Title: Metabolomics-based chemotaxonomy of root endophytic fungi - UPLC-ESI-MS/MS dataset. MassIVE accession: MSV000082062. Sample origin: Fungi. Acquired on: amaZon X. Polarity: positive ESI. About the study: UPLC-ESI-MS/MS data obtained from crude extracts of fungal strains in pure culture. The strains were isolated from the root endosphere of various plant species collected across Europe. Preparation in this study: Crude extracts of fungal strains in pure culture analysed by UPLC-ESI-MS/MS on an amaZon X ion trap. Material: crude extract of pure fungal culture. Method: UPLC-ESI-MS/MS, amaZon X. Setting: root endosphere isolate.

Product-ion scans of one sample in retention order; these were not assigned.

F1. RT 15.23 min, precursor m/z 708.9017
{551.169, 3%}
{552.170, 3%}
{607.334, 28%}
{608.327, 18%}
{641.467, 20%}
{663.382, 100%}
{664.337, 41%}

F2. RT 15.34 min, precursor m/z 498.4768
{142.959, 3%}
{175.093, 10%}
{177.991, 3%}
{189.053, 3%}
{218.039, 23%}
{218.992, 10%}
{233.178, 4%}
{234.035, 100%}
{235.092, 16%}
{246.178, 3%}
{283.017, 8%}
{294.102, 11%}
{332.097, 5%}
{369.187, 3%}
{384.945, 3%}
{387.991, 4%}
{436.115, 3%}
{441.091, 7%}
{453.065, 4%}
{468.310, 5%}
{479.351, 4%}
{482.241, 3%}

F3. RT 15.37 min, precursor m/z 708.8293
{367.992, 2%}
{551.282, 7%}
{552.341, 4%}
{560.421, 3%}
{607.276, 31%}
{608.374, 16%}
{610.715, 2%}
{641.459, 22%}
{662.416, 4%}
{663.412, 100%}
{663.995, 2%}
{664.387, 30%}
{691.410, 9%}
{692.244, 3%}

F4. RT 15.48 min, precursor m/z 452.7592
{153.959, 3%}
{172.170, 11%}
{173.084, 3%}
{182.928, 2%}
{184.086, 5%}
{268.928, 3%}
{310.161, 10%}
{310.347, 4%}
{312.235, 100%}
{313.172, 17%}
{314.297, 5%}
{392.959, 3%}
{435.083, 2%}

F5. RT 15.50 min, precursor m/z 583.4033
{244.949, 4%}
{258.772, 4%}
{270.947, 4%}
{282.106, 11%}
{286.937, 4%}
{300.023, 4%}
{327.010, 8%}
{329.067, 100%}
{330.002, 14%}
{331.897, 4%}
{352.960, 4%}
{380.960, 3%}
{469.011, 3%}
{499.303, 6%}
{518.322, 6%}
{519.223, 3%}
{527.115, 3%}
{548.487, 12%}
{564.242, 6%}
{566.487, 92%}
{566.844, 4%}
{581.333, 19%}

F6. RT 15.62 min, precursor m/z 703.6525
{284.883, 9%}
{388.987, 100%}
{389.964, 12%}
{419.092, 30%}
{419.989, 15%}
{426.241, 12%}
{431.000, 7%}
{435.085, 10%}
{445.036, 10%}
{473.133, 7%}
{475.030, 10%}
{569.280, 52%}
{570.294, 33%}
{591.193, 11%}
{619.517, 8%}
{620.459, 8%}
{677.392, 25%}
{684.306, 11%}
{684.525, 13%}
{685.346, 25%}
{686.266, 16%}
{701.518, 32%}

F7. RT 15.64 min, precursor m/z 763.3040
{413.165, 20%}
{414.219, 8%}
{481.068, 3%}
{529.260, 77%}
{530.303, 29%}
{531.405, 4%}
{542.994, 3%}
{545.213, 5%}
{546.089, 4%}
{547.287, 54%}
{548.246, 12%}
{549.368, 6%}
{556.709, 6%}
{561.206, 11%}
{561.929, 3%}
{680.350, 4%}
{681.388, 100%}
{682.324, 36%}
{683.321, 5%}
{703.390, 5%}
{729.460, 3%}
{757.486, 6%}

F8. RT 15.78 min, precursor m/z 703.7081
{232.053, 52%}
{284.866, 49%}
{297.185, 60%}
{337.959, 48%}
{408.205, 56%}
{417.067, 37%}
{450.195, 41%}
{451.022, 35%}
{466.224, 41%}
{478.084, 44%}
{483.150, 33%}
{503.061, 76%}
{517.202, 40%}
{518.116, 33%}
{618.209, 37%}
{621.385, 66%}
{622.334, 38%}
{675.284, 33%}
{684.243, 33%}
{684.519, 53%}
{685.256, 58%}
{701.532, 100%}

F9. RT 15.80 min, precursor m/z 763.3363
{265.022, 25%}
{314.959, 21%}
{339.054, 41%}
{415.272, 41%}
{468.053, 43%}
{511.392, 32%}
{513.240, 24%}
{530.185, 45%}
{547.385, 22%}
{556.085, 34%}
{621.415, 37%}
{675.449, 43%}
{676.467, 28%}
{677.405, 25%}
{682.216, 25%}
{694.022, 26%}
{703.600, 25%}
{716.585, 27%}
{719.379, 100%}
{732.272, 36%}
{734.616, 33%}
{744.425, 26%}

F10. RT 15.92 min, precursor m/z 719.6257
{246.959, 40%}
{277.865, 37%}
{339.866, 38%}
{368.803, 38%}
{437.084, 32%}
{440.147, 41%}
{449.209, 33%}
{450.147, 39%}
{463.053, 53%}
{472.241, 31%}
{496.190, 31%}
{498.099, 52%}
{545.117, 49%}
{557.397, 50%}
{579.346, 32%}
{619.400, 72%}
{650.336, 41%}
{652.491, 100%}
{661.225, 61%}
{688.396, 33%}
{700.492, 40%}
{701.421, 30%}

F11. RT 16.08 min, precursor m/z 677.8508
{261.116, 3%}
{335.131, 2%}
{337.052, 100%}
{338.104, 20%}
{339.107, 4%}
{391.103, 4%}
{392.040, 2%}
{393.061, 86%}
{394.013, 14%}
{497.148, 3%}
{547.286, 7%}
{548.261, 5%}
{561.366, 2%}
{563.160, 2%}
{615.581, 3%}
{640.241, 4%}

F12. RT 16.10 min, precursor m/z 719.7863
{263.084, 14%}
{281.115, 35%}
{338.022, 40%}
{355.178, 15%}
{383.022, 29%}
{435.137, 32%}
{446.241, 18%}
{449.082, 29%}
{450.260, 42%}
{451.091, 37%}
{463.116, 16%}
{466.190, 27%}
{467.146, 28%}
{468.367, 20%}
{635.396, 15%}
{637.285, 47%}
{673.445, 16%}
{682.361, 26%}
{688.370, 21%}
{699.454, 100%}
{700.398, 41%}
{701.317, 28%}
